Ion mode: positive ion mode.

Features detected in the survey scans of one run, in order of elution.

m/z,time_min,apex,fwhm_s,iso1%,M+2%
619.558,15.81,1.2e2,6,-,-
511.490,15.81,1.2e2,5,-,-
634.623,15.81,1.0e2,10,-,-
407.340,15.81,7.4e1,16,-,-
474.385,15.81,7.1e1,5,-,-
412.372,15.81,5.3e1,3,-,-
420.345,15.81,4.6e1,9,-,-
528.558,15.81,4.2e1,5,-,-
594.586,15.82,1.4e2,8,-,-
692.639,15.82,1.1e2,4,-,-
397.225,15.82,9.2e1,7,-,-
581.487,15.82,9.1e1,2,-,-
457.355,15.82,8.7e1,12,-,-
429.325,15.82,7.6e1,6,-,-
351.272,15.82,6.6e1,18,-,-
514.541,15.82,4.7e1,3,-,-
678.264,15.82,4.5e1,8,-,-
327.262,15.82,4.0e1,7,-,-
637.648,15.82,3.6e1,4,-,-
494.815,15.82,3.2e1,5,-,-
494.460,15.83,1.7e2,33,-,-
561.509,15.83,1.5e2,13,-,-
473.377,15.83,1.4e2,12,-,-
565.545,15.83,1.3e2,16,-,-
410.354,15.83,1.2e2,54,-,-
558.496,15.83,1.1e2,8,-,-
676.660,15.83,6.9e1,5,-,-
351.279,15.83,6.6e1,7,-,-
790.600,15.83,5.6e1,13,-,-
389.288,15.83,5.2e1,7,-,-
727.624,15.83,4.7e1,6,-,-
513.530,15.83,4.2e1,4,-,-
588.541,15.84,1.7e2,6,-,-
495.465,15.84,1.5e2,5,-,-
541.450,15.84,1.4e2,23,-,-
466.419,15.84,1.3e2,7,-,-
490.426,15.84,1.1e2,13,-,-
640.565,15.84,9.7e1,5,-,-
525.417,15.84,7.9e1,3,-,-
365.288,15.84,7.6e1,4,-,-
726.615,15.84,6.1e1,5,-,-
834.635,15.84,4.5e1,7,-,-
395.342,15.84,4.3e1,4,-,-
435.367,15.85,1.5e2,36,-,-
584.509,15.85,1.5e2,6,-,-
586.509,15.85,1.5e2,4,-,-
441.383,15.85,1.4e2,5,-,-
483.460,15.85,1.2e2,10,-,-
653.553,15.85,1.1e2,4,-,-
411.360,15.85,9.9e1,9,-,-
610.622,15.85,9.8e1,6,-,-
699.593,15.85,9.6e1,6,-,-
659.524,15.85,9.0e1,4,-,-
511.387,15.85,7.6e1,4,-,-
488.404,15.85,7.2e1,2,-,-
456.436,15.85,7.1e1,2,-,-
408.357,15.85,6.7e1,12,-,-
744.591,15.85,5.4e1,17,-,-
142.992,15.85,4.3e1,8,-,-
322.297,15.85,3.5e1,4,-,-
575.516,15.86,1.6e2,3,-,-
518.457,15.86,1.6e2,32,-,-
501.415,15.86,1.6e2,33,-,-
605.539,15.86,1.5e2,4,-,-
599.520,15.86,1.5e2,13,-,-
449.387,15.86,1.4e2,7,-,-
452.404,15.86,1.4e2,64,-,-
406.936,15.86,1.3e2,7,35,-
540.552,15.86,1.2e2,10,-,-
544.480,15.86,1.2e2,2,-,-
450.397,15.86,8.7e1,6,-,-
596.611,15.86,7.6e1,2,-,-
474.395,15.86,7.4e1,4,-,-
713.621,15.86,6.3e1,6,-,-
716.561,15.86,6.2e1,5,-,-
223.993,15.86,5.5e1,6,-,-
426.398,15.86,4.7e1,7,-,-
760.586,15.86,4.2e1,7,-,-
574.524,15.86,1.7e2,27,-,-
485.386,15.86,1.7e2,7,-,-
556.456,15.86,1.4e2,6,-,-
642.557,15.86,1.4e2,5,-,-
511.499,15.86,1.2e2,16,-,-
670.582,15.86,1.2e2,29,-,-
498.502,15.86,1.0e2,31,-,-
746.573,15.86,9.9e1,10,-,-
391.295,15.86,8.5e1,8,-,-
415.303,15.86,7.1e1,4,-,-
690.691,15.86,5.5e1,6,-,-
472.379,15.86,5.2e1,5,-,-
555.573,15.86,5.1e1,6,-,-
405.327,15.86,4.9e1,5,-,-
791.603,15.86,3.7e1,6,-,-
658.522,15.87,1.7e2,7,-,-
408.931,15.87,1.7e2,7,24,59
599.510,15.87,1.5e2,9,-,-
585.501,15.87,1.3e2,25,-,-
558.487,15.87,1.3e2,10,-,-
490.419,15.87,1.2e2,8,-,-
657.556,15.87,1.0e2,5,-,-
443.343,15.87,1.0e2,10,-,-
641.547,15.87,9.7e1,4,-,-
655.566,15.87,8.9e1,12,-,-
671.580,15.87,8.6e1,9,-,-
638.653,15.87,7.9e1,7,-,-
450.389,15.87,7.8e1,3,-,-
448.380,15.87,7.1e1,12,-,-
415.313,15.87,5.6e1,8,-,-
313.237,15.87,5.6e1,7,-,-
500.520,15.87,5.0e1,10,-,-
394.348,15.87,4.8e1,4,-,-
339.273,15.87,4.2e1,6,-,-
480.438,15.88,1.5e2,31,-,-
556.467,15.88,1.5e2,3,-,-
513.421,15.88,1.4e2,8,-,-
636.612,15.88,1.4e2,6,-,-
466.412,15.88,1.3e2,4,-,-
597.518,15.88,1.3e2,6,-,-
516.442,15.88,1.2e2,38,-,-
478.428,15.88,1.2e2,14,-,-
608.610,15.88,1.1e2,3,-,-
143.964,15.88,9.5e1,5,-,-
419.336,15.88,9.3e1,13,-,-
553.455,15.88,9.2e1,6,-,-
582.499,15.88,9.1e1,5,-,-
375.274,15.88,6.3e1,12,-,-
341.284,15.88,5.7e1,37,-,-
149.026,15.88,5.6e1,86,-,-
381.322,15.88,3.5e1,6,-,-
479.431,15.89,1.7e2,46,-,-
628.550,15.89,1.4e2,7,-,-
632.592,15.89,1.1e2,9,-,-
464.409,15.89,1.0e2,6,-,-
662.655,15.89,9.9e1,6,-,-
488.411,15.89,8.8e1,3,-,-
474.390,15.89,7.2e1,3,-,-
444.347,15.89,5.0e1,5,-,-
402.295,15.89,4.3e1,7,-,-
398.359,15.89,3.6e1,3,-,-
442.340,15.89,3.2e1,6,-,-
587.514,15.90,1.5e2,3,-,-
467.424,15.90,1.5e2,17,-,-
634.614,15.90,1.3e2,4,-,-
703.545,15.90,7.8e1,5,-,-
446.347,15.90,7.7e1,5,-,-
664.657,15.90,7.6e1,7,-,-
644.613,15.90,7.4e1,4,-,-
407.334,15.90,6.9e1,13,-,-
651.530,15.90,6.8e1,8,-,-
284.912,15.90,5.6e1,14,-,-
354.288,15.90,5.5e1,5,-,-
541.555,15.90,5.3e1,5,-,-
729.583,15.90,3.8e1,7,-,-
641.554,15.91,1.0e2,2,-,-
367.309,15.91,6.2e1,4,-,-
559.493,15.91,1.5e2,6,-,-
553.538,15.91,1.3e2,2,-,-
672.552,15.91,9.4e1,6,-,-
182.964,15.91,7.2e1,19,-,-
666.588,15.91,6.1e1,5,-,-
483.369,15.91,5.5e1,5,-,-
102.092,15.91,5.4e1,14,-,-
745.592,15.91,5.2e1,10,-,-
513.428,15.92,1.4e2,8,-,-
437.381,15.92,1.4e2,25,-,-
594.592,15.92,1.3e2,5,-,-
425.378,15.92,1.1e2,19,-,-
657.569,15.92,9.9e1,6,-,-
671.568,15.92,9.3e1,17,-,-
462.400,15.92,8.3e1,8,-,-
380.324,15.92,7.7e1,5,-,-
774.604,15.92,4.4e1,6,-,-
387.283,15.92,3.8e1,3,-,-
497.480,15.93,1.1e2,4,-,-
422.366,15.93,8.5e1,21,-,-
624.649,15.93,8.2e1,5,-,-
377.302,15.93,7.5e1,2,-,-
442.432,15.93,4.8e1,2,-,-
470.346,15.93,3.7e1,6,-,-
603.541,15.94,1.5e2,4,-,-
466.423,15.94,1.3e2,5,-,-
530.455,15.94,1.3e2,44,-,-
483.453,15.94,1.3e2,6,-,-
459.361,15.94,1.3e2,26,-,-
702.548,15.94,1.3e2,48,-,-
583.499,15.94,1.2e2,3,-,-
645.548,15.94,1.1e2,9,-,-
526.537,15.94,1.0e2,9,-,-
664.677,15.94,7.2e1,11,-,-
393.316,15.94,5.8e1,5,-,-
790.597,15.94,5.1e1,5,-,-
355.296,15.94,5.0e1,8,-,-
597.625,15.94,3.8e1,4,-,-
456.350,15.94,3.0e1,4,-,-
560.513,15.95,1.7e2,19,-,-
595.543,15.95,1.6e2,6,-,-
621.567,15.95,1.3e2,7,-,-
396.338,15.95,1.2e2,22,-,-
357.263,15.95,1.2e2,17,-,-
568.583,15.95,1.0e2,8,55,-
